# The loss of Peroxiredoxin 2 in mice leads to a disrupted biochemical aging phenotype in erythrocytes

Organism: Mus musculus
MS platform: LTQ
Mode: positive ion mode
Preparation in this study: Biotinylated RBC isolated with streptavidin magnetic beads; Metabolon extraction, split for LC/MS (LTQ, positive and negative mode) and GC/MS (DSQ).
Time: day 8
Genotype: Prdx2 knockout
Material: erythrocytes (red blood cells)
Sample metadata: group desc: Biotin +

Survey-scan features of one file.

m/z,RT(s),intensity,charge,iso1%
329.5,245,3.1e4,-,-
381.8,245,9.7e3,-,-
650.3,245,1.1e4,1,39
577.5,246,3.3e4,1,15
275.2,246,1.0e4,-,-
584.3,246,9.6e3,-,-
411.2,247,7.9e4,-,-
155.1,247,3.5e4,-,-
420.2,247,1.3e4,-,-
330.3,247,1.3e4,-,-
333.1,247,1.3e4,-,-
805.4,247,1.2e4,-,-
804.5,247,1.0e4,-,-
356.2,248,4.8e4,1,24
606.4,248,1.3e4,-,-
413.2,248,1.9e4,-,-
425.4,248,1.7e4,-,-
270.1,249,3.8e4,-,-
453.3,249,1.2e4,-,-
295.2,249,1.1e4,-,-
367.3,249,1.0e4,-,-
160.2,249,2.7e4,-,-
414.4,249,1.1e4,-,-
373.2,249,1.4e4,-,-
365.2,249,1.1e4,-,-
622.0,249,9.8e3,-,-
621.5,250,2.0e4,-,-
363.1,250,1.4e4,-,-
369.3,250,1.4e4,-,-
364.1,250,1.2e4,-,-
368.3,250,1.0e4,-,-
122.3,250,1.3e4,-,-
574.8,251,1.7e4,-,-
576.0,251,1.5e4,1,46
328.2,251,1.0e4,-,-
410.9,251,4.4e4,-,-
255.1,251,3.8e4,-,-
405.5,251,3.1e4,-,-
226.2,251,3.1e4,-,-
326.2,251,2.3e4,-,-
406.4,251,2.3e4,-,-
643.6,251,1.9e4,-,-
404.2,251,1.5e4,-,-
435.2,251,1.3e4,-,-
606.5,251,1.0e4,-,-
610.8,251,9.7e3,-,-
194.1,252,7.3e4,-,-
253.2,252,3.8e4,-,-
812.1,252,3.1e4,-,-
345.2,252,9.5e3,-,-
315.2,252,3.3e4,-,-
393.2,252,1.8e4,-,-
409.9,252,2.9e4,-,-
304.1,252,1.9e4,-,-
390.3,252,1.6e4,-,-
290.2,252,1.1e4,-,-
811.0,253,3.7e4,-,-
392.2,253,2.3e4,-,-
242.1,253,2.1e4,-,-
310.1,253,1.0e4,-,-
449.9,253,1.8e4,1,36
336.2,254,1.1e4,-,-
672.1,254,7.4e4,1,23
593.0,254,4.1e4,-,-
402.4,254,1.7e4,-,-
353.2,254,1.5e4,-,-
306.1,254,1.3e4,-,-
422.1,254,1.3e4,-,-
670.9,254,8.2e4,-,-
671.5,254,7.7e4,-,-
373.2,254,2.1e4,-,-
439.2,254,1.4e4,-,-
650.2,254,1.3e4,-,-
447.4,254,1.1e4,-,-
326.6,254,1.1e4,-,-
610.1,254,1.1e4,-,-
372.2,254,1.0e4,-,-
433.3,255,2.8e4,-,-
375.2,255,2.0e4,1,38
668.3,255,1.8e4,-,-
347.3,255,1.7e4,-,-
321.3,255,1.6e4,-,-
389.2,255,1.4e4,-,-
680.3,255,1.3e4,-,-
446.9,255,1.0e4,-,-
826.2,256,1.6e4,-,-
386.6,256,1.1e4,-,-
355.2,256,3.4e4,-,-
479.2,256,1.1e4,-,-
310.3,256,1.0e4,-,-
413.6,256,1.0e4,-,-
666.3,256,4.3e4,1,49
377.1,256,1.9e4,-,-
483.6,256,1.1e4,-,-
473.2,256,1.0e4,-,-
407.8,256,1.0e4,-,-
361.3,256,1.0e4,-,-
412.7,257,2.3e4,-,-
174.2,257,4.9e4,-,-
157.2,257,4.5e4,-,-
